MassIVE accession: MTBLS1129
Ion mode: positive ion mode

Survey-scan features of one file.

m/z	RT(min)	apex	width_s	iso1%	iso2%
716.893	2.65	8.1e3	2	81	-
345.212	2.65	5.3e3	2	-	-
628.844	2.65	5.2e3	2	-	-
173.129	2.65	5.0e3	2	-	-
388.253	2.66	2.6e4	2	16	-
593.907	2.66	2.5e4	2	-	-
594.106	2.66	2.2e4	2	-	-
593.708	2.66	1.7e4	2	18	-
305.168	2.66	1.7e4	2	33	-
371.226	2.66	1.6e4	2	20	-
742.132	2.66	1.1e4	2	50	-
350.114	2.66	1.1e4	2	-	-
423.243	2.66	1.0e4	2	60	-
741.883	2.66	7.1e3	2	115	-
609.321	2.66	5.8e3	3	-	-
494.925	2.66	5.7e3	2	145	-
632.307	2.66	4.7e3	2	-	-
571.100	2.67	1.7e4	2	-	-
571.300	2.67	1.5e4	2	-	-
594.308	2.67	1.5e4	2	-	-
570.898	2.67	1.0e4	2	-	-
368.696	2.67	8.6e3	3	-	-
571.500	2.67	7.8e3	2	-	-
594.514	2.67	7.3e3	2	-	-
713.617	2.67	6.4e3	2	53	-
713.371	2.67	5.0e3	2	132	-
496.789	2.67	6.2e3	1	57	-
449.938	2.67	5.4e3	3	89	-
218.151	2.67	5.0e3	77	-	-
586.272	2.67	4.7e3	1	-	-
585.600	2.68	6.3e3	3	-	-
509.235	2.68	6.0e3	2	65	-
468.762	2.68	5.4e3	2	-	-
493.749	2.68	5.3e3	3	-	-
272.186	2.68	1.1e4	2	-	-
414.741	2.68	5.3e3	3	69	-
377.147	2.68	5.1e3	2	-	-
417.701	2.69	8.9e3	2	31	-
814.917	2.69	7.5e3	2	99	-
469.010	2.69	5.6e3	2	-	-
552.695	2.69	1.4e4	2	-	-
417.452	2.69	1.1e4	2	57	-
556.264	2.69	8.0e3	2	75	-
450.504	2.69	6.5e3	3	-	-
409.729	2.69	6.4e3	2	-	-
617.361	2.69	5.7e3	2	43	-
302.148	2.69	5.7e3	2	-	-
552.896	2.70	1.2e4	2	-	-
147.091	2.70	1.1e4	3	-	-
255.945	2.70	9.5e3	14	-	-
690.613	2.70	9.4e3	2	-	-
246.170	2.70	8.9e3	3	-	-
446.239	2.70	6.9e3	3	-	-
690.870	2.70	6.0e3	2	-	-
541.285	2.70	1.1e4	2	52	-
777.888	2.70	1.0e4	2	-	-
506.623	2.70	6.2e3	2	-	-
614.345	2.71	1.5e4	2	100	-
758.966	2.71	7.8e3	2	-	-
778.132	2.71	7.4e3	2	-	-
758.770	2.71	6.7e3	2	-	-
759.170	2.71	6.4e3	2	-	-
470.498	2.71	5.1e3	2	-	-
346.197	2.71	1.6e4	3	20	-
461.764	2.71	9.3e3	3	-	-
700.365	2.72	2.3e4	3	46	-
560.492	2.72	2.1e4	2	-	-
560.691	2.72	1.8e4	2	-	-
698.375	2.72	1.4e4	2	67	-
700.108	2.72	1.4e4	1	128	-
560.292	2.72	1.3e4	2	-	-
560.893	2.72	1.1e4	2	-	-
632.833	2.72	6.5e3	2	82	-
691.107	2.72	5.7e3	2	118	-
478.906	2.72	5.6e3	2	-	-
573.306	2.72	3.0e4	2	56	-
511.760	2.72	2.6e4	2	-	-
553.291	2.72	2.4e4	2	-	-
553.494	2.72	1.8e4	2	-	-
465.921	2.72	1.6e4	2	67	-
681.670	2.72	1.5e4	2	123	-
553.089	2.72	1.5e4	2	-	-
553.696	2.72	9.3e3	3	-	-
516.307	2.72	8.3e3	2	46	-
691.356	2.72	8.0e3	3	48	-
521.242	2.72	6.8e3	2	-	-
678.353	2.72	5.8e3	2	-	-
401.472	2.72	5.7e3	1	42	-
520.993	2.72	4.8e3	2	-	-
511.511	2.73	2.2e4	3	72	-
622.324	2.73	1.2e4	3	-	-
498.259	2.73	9.0e3	2	-	-
622.070	2.73	7.4e3	2	121	-
578.805	2.73	6.9e3	2	-	-
498.059	2.73	6.4e3	2	-	-
239.966	2.73	5.8e3	5	-	-
497.860	2.73	5.3e3	2	-	-
656.600	2.73	4.6e3	2	-	-
407.523	2.73	1.4e4	2	-	-
201.123	2.73	1.2e4	2	-	-
